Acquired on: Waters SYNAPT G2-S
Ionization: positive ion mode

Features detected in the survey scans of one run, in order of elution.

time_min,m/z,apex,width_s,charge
3.73,195.100,1.2e3,8,-
3.73,368.148,1.2e3,6,1
3.73,148.112,1.1e3,4,-
3.73,181.086,5.8e2,11,-
3.73,237.110,5.8e2,10,-
3.73,251.128,5.1e2,10,-
3.73,173.133,4.9e2,7,-
3.75,135.117,7.5e3,5,-
3.75,149.133,7.5e3,5,-
3.75,293.136,7.2e3,5,-
3.75,153.128,6.6e3,5,-
3.75,195.139,5.4e3,5,1
3.75,206.154,4.7e3,6,1
3.75,118.050,3.5e3,5,-
3.75,495.238,3.5e3,5,-
3.75,133.102,3.1e3,5,-
3.75,323.183,2.8e3,8,-
3.75,267.120,2.2e3,6,-
3.75,235.133,2.1e3,7,-
3.75,372.239,2.0e3,6,1
3.75,182.082,1.9e3,7,-
3.75,159.117,1.7e3,6,-
3.75,314.134,1.3e3,5,-
3.75,107.086,1.3e3,5,-
3.75,151.112,1.2e3,5,-
3.75,466.169,1.1e3,5,-
3.75,297.167,1.0e3,6,-
3.75,135.081,1.0e3,5,-
3.75,309.126,9.4e2,6,-
3.75,217.123,7.6e2,6,-
3.75,278.135,6.4e2,6,-
3.75,121.101,5.9e2,6,-
3.75,193.122,5.9e2,6,-
3.75,131.086,5.3e2,6,-
3.75,383.112,5.1e2,7,-
3.75,374.253,4.9e2,7,-
3.75,289.145,4.9e2,5,-
3.75,321.167,4.8e2,9,-
3.75,189.128,4.7e2,11,-
3.75,289.116,4.2e2,8,-
3.75,247.094,4.2e2,5,-
3.75,107.049,3.7e2,6,-
3.75,247.170,3.4e2,6,-
3.77,299.055,8.2e3,6,1
3.77,413.196,3.0e3,5,-
3.77,226.075,2.1e3,5,-
3.77,273.112,1.4e3,6,-
3.77,286.107,1.4e3,6,-
3.77,291.120,1.4e3,5,-
3.77,311.143,7.6e2,4,-
3.77,266.140,7.4e2,8,-
3.77,411.164,7.3e2,7,-
3.77,113.986,6.5e2,6,-
3.77,147.081,5.0e2,5,-
3.77,272.119,4.8e2,5,-
3.77,301.071,3.6e2,7,-
3.80,209.118,1.7e3,5,-
3.80,411.161,1.4e3,7,-
3.80,209.153,1.0e3,5,-
3.80,235.096,7.6e2,5,-
3.80,223.131,3.4e2,12,-
3.82,507.113,4.8e3,5,1
3.82,331.082,2.0e3,5,-
3.82,253.155,1.1e3,3,-
3.82,163.112,7.8e2,11,-
3.82,192.139,4.5e2,4,-
3.83,203.110,4.2e3,5,1
3.83,125.096,2.3e3,5,-
3.83,143.107,8.1e2,5,-
3.83,238.144,4.4e2,9,-
3.83,156.066,3.8e2,6,-
3.85,291.157,5.0e3,5,-
3.85,251.165,3.0e3,5,-
3.85,215.144,5.2e2,4,-
3.87,167.071,3.5e3,4,1
3.87,249.073,3.2e3,4,-
3.87,121.065,2.9e3,4,-
3.87,233.154,1.8e3,5,-
3.87,249.146,1.4e3,4,-
3.87,191.143,8.4e2,9,-
3.87,265.039,8.0e2,4,-
3.87,175.112,5.3e2,7,-
3.87,197.118,4.3e2,5,-
3.88,265.144,2.2e3,4,1
3.88,247.133,2.2e3,4,-
3.88,293.136,1.5e3,5,-
3.88,219.138,1.2e3,5,-
3.88,357.088,1.1e3,8,-
3.88,477.102,8.3e2,5,-
3.88,201.127,6.7e2,5,-
3.88,343.224,5.8e2,4,-
3.88,458.173,3.9e2,11,-
3.90,263.127,1.7e3,5,-
3.90,582.217,1.2e3,4,-
3.90,266.137,8.4e2,6,-
3.90,376.270,8.2e2,4,-
3.90,217.123,7.3e2,6,-
3.90,245.118,7.1e2,4,-
3.90,113.964,7.0e2,50,-
3.90,139.076,6.4e2,5,-
